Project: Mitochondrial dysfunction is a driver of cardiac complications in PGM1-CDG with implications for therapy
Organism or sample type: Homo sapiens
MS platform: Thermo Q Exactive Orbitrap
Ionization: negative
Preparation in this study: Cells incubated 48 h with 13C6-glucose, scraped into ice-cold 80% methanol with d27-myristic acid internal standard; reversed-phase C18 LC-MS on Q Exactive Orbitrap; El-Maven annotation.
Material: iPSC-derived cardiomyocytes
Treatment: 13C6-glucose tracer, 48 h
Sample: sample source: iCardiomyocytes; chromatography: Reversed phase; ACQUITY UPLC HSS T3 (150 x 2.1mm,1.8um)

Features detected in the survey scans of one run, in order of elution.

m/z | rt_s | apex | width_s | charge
736.367 | 1459 | 4.7e5 | 5 | -
724.412 | 1460 | 4.4e6 | 14 | 1
182.155 | 1460 | 3.5e6 | 7 | -
326.069 | 1460 | 3.1e6 | 10 | -
126.129 | 1460 | 2.6e6 | 5 | 1
322.132 | 1460 | 1.6e6 | 22 | -
324.121 | 1460 | 1.5e6 | 18 | -
497.360 | 1460 | 1.4e6 | 13 | 1
566.455 | 1460 | 9.0e5 | 26 | 1
521.324 | 1460 | 8.8e5 | 14 | -
541.350 | 1460 | 8.4e5 | 22 | -
491.274 | 1460 | 7.7e5 | 11 | 1
380.078 | 1460 | 6.3e5 | 16 | -
401.265 | 1460 | 5.6e5 | 19 | -
225.683 | 1460 | 5.3e5 | 8 | -
429.260 | 1460 | 5.3e5 | 13 | -
264.118 | 1460 | 5.1e5 | 19 | -
450.297 | 1460 | 4.7e5 | 10 | -
510.392 | 1460 | 1.1e6 | 17 | 1
129.111 | 1460 | 6.4e5 | 15 | -
227.142 | 1461 | 5.5e6 | 5 | 1
437.223 | 1461 | 2.6e6 | 8 | 1
973.540 | 1461 | 6.3e5 | 15 | 1
226.608 | 1461 | 5.8e5 | 7 | -
77.674 | 1461 | 5.8e5 | 10 | -
98.939 | 1461 | 5.7e5 | 75 | -
358.095 | 1461 | 5.5e5 | 14 | -
580.434 | 1461 | 4.9e5 | 8 | -
119.035 | 1462 | 4.7e6 | 7 | -
262.121 | 1462 | 1.6e6 | 15 | 1
284.150 | 1462 | 1.2e6 | 15 | -
524.343 | 1462 | 5.8e5 | 8 | -
497.323 | 1462 | 5.8e5 | 15 | -
210.144 | 1463 | 2.1e6 | 4 | -
225.157 | 1463 | 1.4e6 | 7 | -
227.139 | 1463 | 1.4e6 | 5 | -
453.310 | 1463 | 1.2e6 | 10 | -
229.152 | 1463 | 1.1e6 | 15 | -
226.180 | 1463 | 1.0e6 | 11 | -
226.129 | 1463 | 9.5e5 | 8 | -
116.929 | 1463 | 1.3e7 | 5 | -
100.934 | 1463 | 9.4e6 | 9 | -
226.151 | 1463 | 6.8e6 | 16 | 1
128.108 | 1463 | 6.8e6 | 11 | -
171.122 | 1463 | 5.9e6 | 11 | -
116.921 | 1463 | 4.9e6 | 5 | -
126.129 | 1463 | 2.6e6 | 11 | -
467.313 | 1463 | 2.3e6 | 19 | 1
210.144 | 1463 | 2.2e6 | 5 | -
385.270 | 1463 | 1.9e6 | 26 | -
226.234 | 1463 | 8.7e5 | 10 | -
284.103 | 1463 | 6.4e5 | 18 | -
183.158 | 1463 | 5.0e5 | 13 | -
437.222 | 1464 | 1.6e6 | 5 | -
128.950 | 1464 | 1.2e6 | 235 | -
226.110 | 1464 | 1.1e6 | 15 | -
226.132 | 1464 | 9.8e5 | 10 | -
124.040 | 1464 | 5.9e5 | 10 | -
557.283 | 1464 | 5.2e5 | 23 | -
524.371 | 1465 | 5.6e5 | 24 | -
258.171 | 1466 | 1.5e6 | 14 | 1
336.142 | 1466 | 4.8e5 | 26 | -
211.147 | 1466 | 1.5e6 | 19 | -
209.265 | 1466 | 4.7e5 | 9 | -
258.134 | 1467 | 5.6e6 | 11 | 1
227.142 | 1467 | 4.9e6 | 8 | -
226.152 | 1467 | 3.6e6 | 13 | 1
200.129 | 1467 | 3.6e6 | 15 | -
226.136 | 1467 | 2.1e6 | 15 | -
226.157 | 1467 | 1.3e6 | 5 | -
226.172 | 1467 | 6.3e5 | 9 | -
225.684 | 1467 | 5.6e5 | 7 | -
226.181 | 1467 | 7.1e5 | 9 | -
73.031 | 1467 | 6.8e5 | 10 | -
226.134 | 1468 | 1.7e6 | 13 | -
225.158 | 1468 | 9.7e5 | 7 | -
628.283 | 1468 | 5.0e5 | 23 | -
301.176 | 1468 | 6.1e5 | 15 | -
437.223 | 1469 | 1.5e6 | 5 | -
124.040 | 1469 | 9.3e5 | 15 | -
468.308 | 1469 | 6.6e5 | 11 | -
99.009 | 1469 | 5.3e5 | 19 | -
113.926 | 1470 | 2.1e6 | 56 | -
386.254 | 1470 | 6.5e5 | 39 | -
152.072 | 1470 | 5.5e5 | 37 | -
226.140 | 1470 | 6.2e6 | 6 | -
246.126 | 1470 | 8.2e5 | 17 | -
421.307 | 1470 | 5.5e5 | 13 | -
100.934 | 1471 | 9.0e6 | 54 | -
212.157 | 1471 | 3.3e6 | 19 | -
210.155 | 1471 | 2.9e6 | 13 | -
351.264 | 1471 | 5.6e5 | 15 | -
390.150 | 1472 | 1.3e6 | 37 | -
252.124 | 1472 | 5.3e5 | 15 | -
226.055 | 1473 | 9.1e5 | 4 | -
338.269 | 1473 | 6.1e5 | 15 | -
292.152 | 1474 | 8.5e5 | 18 | -
210.160 | 1474 | 5.6e5 | 6 | -
685.200 | 1475 | 4.9e5 | 11 | -
210.155 | 1475 | 2.2e6 | 14 | -
